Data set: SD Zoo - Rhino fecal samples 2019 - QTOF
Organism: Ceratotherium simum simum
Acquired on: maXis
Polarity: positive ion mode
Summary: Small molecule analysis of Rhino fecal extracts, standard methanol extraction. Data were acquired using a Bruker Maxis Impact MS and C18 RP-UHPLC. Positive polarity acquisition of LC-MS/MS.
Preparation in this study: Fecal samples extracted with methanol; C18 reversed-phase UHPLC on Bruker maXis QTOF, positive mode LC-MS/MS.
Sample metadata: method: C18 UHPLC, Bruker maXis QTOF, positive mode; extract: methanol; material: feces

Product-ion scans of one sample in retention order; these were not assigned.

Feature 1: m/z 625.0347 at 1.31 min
- 622.0283 (100%)
- 623.0312 (18%)
- 540.0057 (12%)
- 477.9900 (5%)
- 558.0164 (4%)

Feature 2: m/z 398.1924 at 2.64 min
- 352.1887 (100%)
- 398.1931 (57%)
- 334.1751 (45%)
- 353.1851 (17%)
- 316.1684 (15%)
- 110.0719 (13%)
- 317.1553 (10%)
- 337.1786 (9%)
- 84.0818 (8%)
- 307.1623 (8%)
- 354.2007 (7%)
- 133.9684 (6%)
- 289.1527 (6%)
- 274.0497 (5%)
- 319.1673 (5%)
- 380.1974 (5%)

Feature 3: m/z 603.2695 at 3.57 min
- 415.1642 (100%)
- 263.0802 (58%)
- 245.0696 (37%)
- 416.1670 (22%)
- 227.0583 (21%)
- 264.0830 (6%)
- 433.1761 (6%)
- 246.0738 (4%)
- 281.0906 (4%)
- 417.1682 (4%)

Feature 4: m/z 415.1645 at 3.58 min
- 245.0698 (100%)
- 263.0802 (68%)
- 227.0583 (58%)
- 209.0477 (14%)
- 246.0730 (13%)
- 264.0838 (9%)
- 228.0620 (7%)
- 415.1642 (7%)
- 281.0902 (5%)
- 189.0429 (5%)
- 153.0214 (4%)

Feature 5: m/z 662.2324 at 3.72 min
- 295.0965 (100%)
- 267.1014 (22%)
- 296.0998 (19%)
- 313.1070 (10%)
- 268.1052 (4%)

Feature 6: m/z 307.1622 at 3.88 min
- 156.0759 (100%)
- 108.0436 (46%)
- 156.0107 (36%)
- 92.0487 (21%)
- 173.0583 (14%)
- 154.0599 (13%)
- 245.1032 (12%)
- 141.0526 (8%)
- 155.0677 (8%)
- 218.0221 (7%)
- 230.0793 (4%)

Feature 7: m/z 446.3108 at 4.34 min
- 160.0953 (100%)
- 142.0854 (41%)
- 332.2030 (23%)
- 446.3094 (20%)
- 107.0489 (13%)
- 161.0961 (11%)
- 333.2114 (9%)
- 101.0587 (8%)
- 109.1008 (7%)
- 137.0562 (7%)
- 135.0798 (6%)
- 402.2801 (5%)
- 140.0674 (5%)
- 197.0775 (5%)
- 121.0986 (5%)
- 84.0803 (5%)
- 410.2875 (5%)
- 189.0597 (5%)
- 428.3025 (5%)
- 133.0645 (4%)
- 173.1197 (4%)
- 124.0802 (4%)

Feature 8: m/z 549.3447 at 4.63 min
- 300.1832 (100%)
- 299.1754 (37%)
- 549.3422 (30%)
- 425.2680 (22%)
- 301.1872 (20%)
- 424.2595 (6%)
- 426.2742 (6%)

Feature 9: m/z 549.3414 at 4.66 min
- 300.1828 (100%)
- 299.1764 (49%)
- 549.3426 (27%)
- 301.1837 (22%)
- 425.2687 (20%)
- 426.2750 (12%)
- 424.2580 (12%)
- 547.3424 (11%)
- 299.1373 (7%)
- 84.0803 (5%)
- 137.0574 (4%)
- 95.0497 (4%)

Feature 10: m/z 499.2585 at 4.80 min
- 305.1286 (100%)
- 287.1164 (79%)
- 269.1051 (40%)
- 306.1309 (19%)
- 288.1184 (12%)
- 499.2541 (12%)
- 323.1360 (10%)
- 404.2772 (8%)
- 251.0975 (6%)
- 270.1095 (5%)
- 257.1027 (4%)
- 231.0937 (4%)

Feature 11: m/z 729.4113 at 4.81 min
- 499.2583 (100%)
- 305.1270 (57%)
- 500.2590 (29%)
- 287.1163 (18%)
- 269.1071 (10%)
- 306.1347 (8%)
- 501.2643 (6%)
- 499.1242 (5%)
- 517.2756 (5%)
- 307.1241 (4%)
- 499.1732 (4%)

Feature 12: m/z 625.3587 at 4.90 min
- 622.0297 (100%)
- 623.0326 (23%)
- 540.0074 (13%)
- 477.9907 (5%)
- 558.0168 (5%)

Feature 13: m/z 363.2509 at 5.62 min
- 363.2496 (100%)
- 153.0541 (5%)

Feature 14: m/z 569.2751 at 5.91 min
- 569.2791 (100%)
- 567.2573 (4%)
- 523.2344 (3%)
- 273.1549 (3%)
- 567.2981 (3%)
- 237.0834 (3%)
- 122.0590 (3%)
- 567.3757 (2%)
- 267.1070 (2%)
- 305.1348 (2%)
- 323.1508 (2%)

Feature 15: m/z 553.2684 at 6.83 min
- 551.2607 (100%)
- 523.2668 (27%)
- 197.0787 (13%)
- 522.2563 (13%)
- 525.2830 (13%)
- 521.2621 (12%)
- 524.2667 (12%)
- 257.1249 (9%)
- 551.1245 (7%)
- 494.2251 (7%)
- 171.1009 (7%)
- 123.0387 (7%)
- 267.1197 (6%)
- 164.9223 (6%)
- 423.2516 (6%)
- 480.2630 (6%)
- 89.0590 (6%)
- 533.2466 (5%)
- 422.2372 (5%)
- 492.2344 (5%)
- 137.0553 (5%)

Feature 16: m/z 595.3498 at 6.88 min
- 595.3502 (100%)
- 593.6824 (12%)
- 593.3325 (12%)
- 551.3295 (11%)
- 237.1065 (11%)
- 247.2057 (11%)
- 177.1136 (11%)
- 566.3276 (10%)
- 133.0875 (10%)
- 451.2345 (9%)
- 539.2545 (7%)
- 407.2104 (7%)
- 565.9913 (7%)
- 567.2686 (6%)
- 89.0575 (6%)
- 181.0885 (6%)
- 255.1480 (6%)
- 388.2051 (6%)
- 507.7881 (6%)
- 566.9796 (6%)
- 289.1481 (5%)
- 144.0755 (5%)

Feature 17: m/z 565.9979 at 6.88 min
- 565.9952 (100%)
- 133.0840 (12%)
- 193.0861 (11%)
- 525.2880 (9%)
- 451.2287 (9%)
- 495.2578 (8%)
- 89.0582 (7%)
- 124.0797 (7%)
- 147.0785 (6%)
- 295.1617 (6%)
- 144.0731 (6%)
- 563.9999 (6%)
- 121.0658 (6%)
- 221.1374 (6%)
- 234.1535 (6%)
- 323.1430 (6%)
- 265.1450 (5%)
- 366.1986 (5%)

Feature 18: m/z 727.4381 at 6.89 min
- 727.4360 (100%)
- 683.4120 (5%)
- 247.2039 (5%)
- 133.0860 (4%)
- 121.0631 (4%)
- 177.1107 (4%)
- 451.2368 (3%)
- 291.2309 (3%)
- 683.9129 (3%)
- 684.4111 (2%)
- 89.0585 (2%)
- 155.0979 (2%)
- 123.0388 (2%)
- 725.4524 (2%)
- 102.0664 (2%)
- 496.2552 (2%)
- 144.0754 (2%)
- 724.4209 (2%)
- 684.9122 (1%)
- 367.2091 (1%)
- 137.0574 (1%)
- 292.2405 (1%)

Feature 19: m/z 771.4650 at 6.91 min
- 771.4614 (100%)
- 188.1051 (6%)
- 177.1118 (6%)
- 769.4976 (5%)
- 133.0838 (5%)
- 727.4207 (5%)
- 728.4394 (4%)
- 247.1993 (3%)
- 221.1360 (3%)
- 149.0945 (3%)
- 121.0617 (3%)
- 123.0425 (3%)
- 89.0583 (3%)
- 155.0960 (3%)
- 727.9250 (2%)

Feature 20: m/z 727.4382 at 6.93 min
- 727.4354 (100%)
- 133.0833 (6%)
- 89.0586 (4%)
- 221.1385 (3%)
- 683.8957 (3%)
- 291.2267 (3%)
- 451.2270 (2%)
- 123.0423 (2%)
- 684.4042 (2%)
- 295.1472 (2%)
- 247.2128 (2%)
- 295.1138 (2%)
- 124.0817 (2%)
- 237.1168 (2%)
- 661.9020 (2%)
- 407.2081 (2%)
- 684.9109 (2%)
- 177.1162 (2%)
- 311.1988 (2%)
- 408.2059 (2%)
- 144.0745 (2%)
- 123.0759 (2%)

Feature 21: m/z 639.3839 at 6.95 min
- 639.3837 (100%)
- 133.0859 (4%)
- 247.2026 (4%)
- 636.3879 (3%)
- 637.4473 (3%)
- 291.2336 (3%)
- 165.0911 (2%)
- 131.0721 (2%)
- 637.3690 (2%)
- 123.0392 (2%)
- 177.1175 (2%)
- 177.0863 (2%)
- 181.0833 (2%)
- 341.2059 (2%)
- 80.0538 (2%)
- 237.1038 (2%)
- 223.0945 (2%)
- 596.3210 (2%)
- 595.3339 (2%)
- 102.0666 (2%)
- 637.3127 (2%)
- 451.2360 (2%)

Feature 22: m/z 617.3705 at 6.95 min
- 617.3704 (100%)
- 540.0063 (49%)
- 477.9914 (19%)
- 558.0161 (18%)
- 393.9699 (16%)
- 455.9874 (11%)
- 475.9924 (11%)
- 413.9735 (10%)
- 415.9681 (6%)
- 331.9528 (4%)
- 237.1116 (4%)
- 395.9629 (4%)
- 351.9601 (3%)
- 177.1149 (3%)
- 247.2065 (3%)
- 614.3550 (3%)
- 329.9600 (3%)
- 290.9284 (3%)
- 308.9403 (3%)
- 615.3724 (3%)
- 291.2279 (3%)
- 121.0651 (3%)

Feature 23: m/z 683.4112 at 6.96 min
- 683.4113 (100%)
- 681.3964 (4%)
- 89.0590 (4%)
- 237.1091 (3%)
- 177.1136 (3%)
- 133.0965 (3%)
- 247.2006 (3%)
- 197.0785 (3%)
- 209.0787 (3%)
- 255.1293 (3%)
- 147.0804 (2%)
- 291.2339 (2%)
- 267.1205 (2%)
- 211.0944 (2%)
- 239.0866 (2%)
- 367.1725 (2%)
- 655.3701 (2%)

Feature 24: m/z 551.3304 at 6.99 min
- 551.3298 (100%)
- 525.2909 (13%)
- 121.0617 (12%)
- 89.0579 (11%)
- 193.0803 (10%)
- 235.1301 (8%)
- 155.1058 (8%)
- 295.1528 (8%)
- 535.2759 (8%)
- 523.2711 (8%)
- 307.1517 (8%)
- 339.2189 (7%)
- 509.2374 (7%)
- 522.2662 (7%)
- 91.0533 (6%)
- 137.0975 (6%)
- 507.2400 (6%)

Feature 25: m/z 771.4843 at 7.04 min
- 771.4880 (100%)
- 123.0402 (6%)
- 237.1069 (5%)

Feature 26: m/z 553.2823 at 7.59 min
- 553.2808 (100%)
- 551.2703 (25%)
- 535.2729 (13%)
- 536.2768 (10%)
- 137.0546 (9%)
- 551.3621 (8%)
- 237.1102 (6%)
- 525.2944 (6%)
- 179.0704 (6%)
- 123.0427 (6%)
- 235.0984 (6%)
- 451.2106 (6%)
- 181.0844 (5%)
- 223.0925 (5%)
- 524.2600 (5%)
- 253.1104 (5%)
- 195.0916 (5%)
- 369.1822 (4%)
- 133.0966 (4%)
- 462.2381 (4%)
- 295.1546 (4%)
- 267.1182 (4%)

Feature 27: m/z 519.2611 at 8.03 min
- 519.2628 (100%)
- 449.2715 (11%)
- 493.2643 (10%)
- 462.2389 (9%)
- 307.1084 (8%)
- 363.1711 (6%)
- 364.1774 (4%)
- 450.2740 (3%)
- 251.0489 (3%)
- 517.3875 (3%)
- 419.2597 (3%)
- 492.2137 (3%)
- 494.2657 (3%)
- 434.2513 (3%)
- 237.1199 (2%)
- 308.1144 (2%)
- 517.3462 (2%)
- 506.2248 (2%)
- 255.1242 (2%)
- 389.3036 (2%)

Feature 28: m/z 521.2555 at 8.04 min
- 521.2554 (100%)
- 519.2626 (33%)
- 462.2421 (5%)
- 493.2615 (5%)
- 449.2722 (4%)
- 434.2466 (2%)

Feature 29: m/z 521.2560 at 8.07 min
- 521.2556 (100%)
- 519.2598 (29%)
- 462.2412 (6%)
- 493.2605 (4%)
- 433.2044 (3%)
- 449.2689 (2%)
- 494.2672 (2%)
- 448.2213 (2%)
- 463.2470 (2%)
- 123.1148 (1%)
- 464.2461 (1%)
- 478.2348 (1%)
- 195.1009 (1%)
- 434.2284 (1%)

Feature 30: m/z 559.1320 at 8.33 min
- 559.1305 (100%)
- 301.2078 (11%)
- 255.1205 (7%)
- 311.1488 (7%)
- 197.0759 (7%)
- 209.0778 (6%)
- 557.3018 (6%)
- 357.0731 (5%)
- 137.0582 (5%)
- 193.0839 (5%)
- 285.0020 (5%)
- 123.0402 (4%)
- 295.1462 (4%)
- 309.1662 (4%)
- 237.1055 (4%)
- 367.2117 (4%)
- 301.0497 (4%)

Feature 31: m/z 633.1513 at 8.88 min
- 633.1500 (100%)
- 123.0396 (11%)
- 295.1510 (6%)
- 209.0795 (5%)
- 357.0690 (5%)
- 329.2457 (5%)
- 237.1073 (5%)
- 301.0571 (4%)
- 631.5027 (4%)
- 297.1371 (4%)
- 345.1529 (4%)
- 137.0557 (3%)
- 631.4323 (3%)
- 369.1885 (3%)
- 631.3168 (3%)
- 181.0813 (3%)
- 255.1225 (3%)
- 311.1311 (3%)
- 383.2103 (3%)
- 195.1001 (3%)
- 337.1608 (3%)
- 287.0043 (3%)

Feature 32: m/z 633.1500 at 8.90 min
- 633.1496 (100%)
- 329.2436 (5%)
- 355.0653 (5%)
- 357.0705 (5%)
- 123.0387 (4%)
- 195.0976 (4%)
- 181.0809 (4%)
- 223.0570 (4%)
- 329.1592 (4%)
- 209.0772 (3%)
- 631.3334 (3%)
- 358.0633 (3%)
- 295.1551 (3%)
- 224.0634 (3%)
- 311.1438 (3%)
- 137.0548 (3%)
- 299.0630 (3%)
- 211.0914 (3%)
- 177.0905 (3%)
- 631.4509 (2%)
- 369.1909 (2%)
- 300.0677 (2%)

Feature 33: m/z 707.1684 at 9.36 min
- 707.1694 (100%)
- 357.0710 (6%)
- 137.0562 (5%)
- 123.0403 (5%)
- 255.1183 (4%)
- 355.0714 (4%)
- 269.1386 (4%)
- 195.1000 (4%)
- 237.1085 (3%)
- 197.0736 (3%)
- 181.0807 (3%)
- 235.1302 (3%)
- 295.1454 (3%)
- 705.3130 (3%)
- 155.0704 (3%)
- 251.1296 (3%)
- 705.3827 (2%)
- 705.5290 (2%)
- 223.0638 (2%)
- 247.1710 (2%)
- 289.1367 (2%)
- 327.1650 (2%)

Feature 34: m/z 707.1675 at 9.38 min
- 707.1687 (100%)
- 181.0871 (3%)
- 123.0427 (3%)
- 137.0571 (3%)
- 357.0638 (3%)
- 197.0780 (3%)
- 355.0712 (2%)
- 195.0988 (2%)
- 295.1571 (2%)
- 329.1548 (2%)
- 225.0685 (2%)
- 253.1385 (2%)
- 281.1383 (2%)
- 209.0736 (2%)
- 237.1092 (2%)
- 253.1050 (2%)
- 381.1870 (2%)
- 301.0580 (2%)
- 311.1457 (2%)
- 224.0622 (1%)
- 300.0579 (1%)
- 431.0855 (1%)

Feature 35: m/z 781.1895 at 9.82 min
- 781.1884 (100%)
- 357.0721 (7%)
- 123.0409 (6%)
- 356.0692 (5%)
- 197.0793 (5%)
- 237.1111 (5%)
- 355.0715 (4%)
- 299.0553 (3%)
- 351.1796 (3%)
- 195.0981 (3%)
- 401.2125 (3%)
- 235.1315 (3%)
- 359.0278 (3%)
- 779.3640 (3%)
- 325.1520 (2%)
- 778.4421 (2%)
- 425.2249 (2%)
- 778.5659 (2%)
- 255.1002 (2%)
- 361.0211 (2%)
- 441.2140 (2%)
- 441.2524 (2%)

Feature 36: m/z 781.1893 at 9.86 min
- 781.1886 (100%)
- 123.0418 (9%)
- 237.1110 (8%)
- 381.1867 (7%)
- 355.0698 (6%)
- 357.0659 (5%)
- 251.1239 (5%)
- 137.0584 (5%)
- 441.2145 (5%)
- 299.0582 (4%)
- 211.0910 (4%)
- 431.0937 (4%)
- 283.1147 (4%)
- 297.0890 (4%)
- 297.1271 (3%)
- 356.0664 (3%)
- 307.1511 (3%)
- 341.1574 (3%)
- 195.0971 (3%)
- 253.1059 (3%)
- 779.4453 (3%)
- 193.0855 (3%)

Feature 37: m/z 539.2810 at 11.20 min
- 282.2798 (100%)
- 299.3060 (22%)
- 283.2828 (21%)
- 281.2965 (18%)
- 237.1100 (17%)
- 123.0400 (17%)
- 181.0820 (13%)
- 251.1247 (12%)
- 235.1302 (11%)
- 195.0987 (10%)
- 295.1519 (10%)
- 537.2711 (10%)
- 537.3005 (9%)
- 193.0835 (9%)
- 197.0768 (9%)
- 209.0787 (8%)
- 223.0944 (8%)
- 539.2781 (8%)
- 179.1054 (7%)
- 409.2203 (7%)
- 177.0868 (6%)
- 353.1898 (6%)

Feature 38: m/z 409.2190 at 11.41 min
- 237.1082 (100%)
- 179.0674 (79%)
- 409.2201 (45%)
- 351.1792 (41%)
- 223.0947 (34%)
- 407.2040 (30%)
- 195.0997 (29%)
- 123.0423 (27%)
- 193.0836 (25%)
- 181.0825 (23%)
- 209.0774 (22%)
- 295.1510 (20%)
- 293.1372 (20%)
- 179.1031 (20%)
- 291.1570 (19%)
- 349.2025 (18%)
- 277.1388 (16%)
- 235.1300 (16%)
- 349.1599 (15%)
- 341.1551 (15%)
- 137.0544 (15%)
- 147.0032 (14%)

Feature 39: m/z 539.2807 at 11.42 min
- 282.2791 (100%)
- 237.1099 (34%)
- 123.0400 (34%)
- 295.1499 (28%)
- 181.0822 (26%)
- 281.2938 (23%)
- 537.2635 (23%)
- 283.2819 (23%)
- 195.0985 (20%)
- 193.0837 (18%)
- 299.3073 (17%)
- 137.0564 (16%)
- 179.0679 (15%)
- 251.1238 (14%)
- 221.1133 (11%)
- 177.0887 (10%)
- 223.0921 (10%)
- 409.2122 (10%)
- 311.1443 (10%)
- 209.0788 (10%)
- 179.1026 (9%)
- 235.1279 (9%)

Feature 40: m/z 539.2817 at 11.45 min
- 282.2791 (100%)
- 123.0408 (31%)
- 237.1083 (30%)
- 283.2828 (23%)
- 181.0837 (22%)
- 299.3042 (21%)
- 351.1781 (20%)
- 281.2945 (18%)
- 539.2830 (16%)
- 209.0755 (16%)
- 251.1245 (16%)
- 195.0981 (15%)
- 295.1507 (15%)
- 197.0780 (14%)
- 221.1161 (13%)
- 223.0922 (13%)
- 193.0823 (13%)
- 353.1920 (13%)
- 537.2633 (13%)
- 293.1391 (13%)
- 311.1519 (12%)
- 235.1295 (12%)

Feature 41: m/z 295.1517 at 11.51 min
- 179.0676 (100%)
- 237.1089 (95%)
- 195.0986 (19%)
- 235.0947 (18%)
- 295.1524 (15%)
- 293.1391 (14%)
- 90.9763 (14%)
- 123.0407 (8%)
- 238.1109 (7%)
- 158.1906 (6%)
- 158.9639 (6%)
- 180.0699 (6%)
- 239.1147 (5%)
- 137.0560 (5%)
- 181.0837 (4%)
- 221.1107 (4%)
- 196.1052 (4%)

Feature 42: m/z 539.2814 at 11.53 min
- 282.2783 (100%)
- 237.1091 (59%)
- 295.1519 (52%)
- 181.0841 (41%)
- 123.0407 (38%)
- 251.1254 (36%)
- 539.2761 (35%)
- 193.0824 (34%)
- 351.1834 (30%)
- 537.2640 (26%)
- 195.0994 (25%)
- 537.2939 (25%)
- 235.1316 (25%)
- 223.0918 (24%)
- 309.1662 (21%)
- 293.1329 (21%)
- 279.1183 (20%)
- 177.0868 (20%)
- 209.0746 (20%)
- 353.1944 (19%)
- 277.1398 (18%)
- 239.1193 (16%)

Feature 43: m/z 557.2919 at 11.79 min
- 123.0405 (100%)
- 237.1100 (88%)
- 181.0825 (82%)
- 195.0984 (77%)
- 295.1494 (60%)
- 555.2733 (56%)
- 179.0683 (53%)
- 158.9638 (48%)
- 137.0561 (46%)
- 216.9225 (43%)
- 90.9761 (40%)
- 226.9512 (40%)
- 223.0945 (39%)
- 197.0811 (37%)
- 209.0782 (35%)
- 251.1247 (33%)
- 179.1039 (32%)
- 255.1201 (32%)
- 311.1465 (31%)
- 193.0839 (30%)
- 555.3133 (30%)
- 235.1308 (30%)

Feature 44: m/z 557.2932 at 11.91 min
- 181.0838 (100%)
- 237.1089 (93%)
- 123.0410 (93%)
- 195.0996 (74%)
- 295.1520 (68%)
- 251.1254 (61%)
- 267.1204 (52%)
- 235.1303 (48%)
- 137.0556 (48%)
- 179.0656 (47%)
- 311.1453 (44%)
- 197.0785 (43%)
- 309.1306 (43%)
- 555.3109 (42%)
- 255.1208 (41%)
- 158.9633 (39%)
- 557.2958 (39%)
- 209.0755 (34%)
- 223.0955 (33%)
- 193.0830 (32%)
- 353.1563 (30%)
- 555.2720 (30%)

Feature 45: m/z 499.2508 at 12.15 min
- 158.9633 (100%)
- 226.9510 (87%)
- 90.9764 (52%)
- 184.8900 (15%)
- 235.1304 (14%)
- 123.0416 (10%)
- 252.8769 (10%)
- 237.1086 (9%)
- 497.2675 (8%)
- 181.0806 (7%)
- 251.1248 (7%)
- 151.0752 (7%)
- 253.1062 (6%)
- 156.9874 (6%)
- 365.1880 (6%)
- 249.1422 (6%)
- 311.1469 (6%)
- 223.0895 (5%)
- 239.0923 (5%)
- 255.1203 (5%)
- 435.2028 (5%)
- 321.8653 (4%)

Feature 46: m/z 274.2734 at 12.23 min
- 274.2750 (100%)
- 256.2661 (21%)
- 70.0643 (8%)
- 106.0874 (7%)
- 208.8806 (7%)
- 230.1389 (6%)
- 102.0896 (6%)
- 192.9121 (6%)
- 230.2436 (6%)
- 84.9589 (6%)
- 174.8968 (6%)
- 219.8845 (5%)
- 88.0734 (5%)
- 188.9306 (5%)
- 160.9513 (5%)
- 192.8447 (5%)
- 113.9635 (5%)
- 209.8962 (5%)
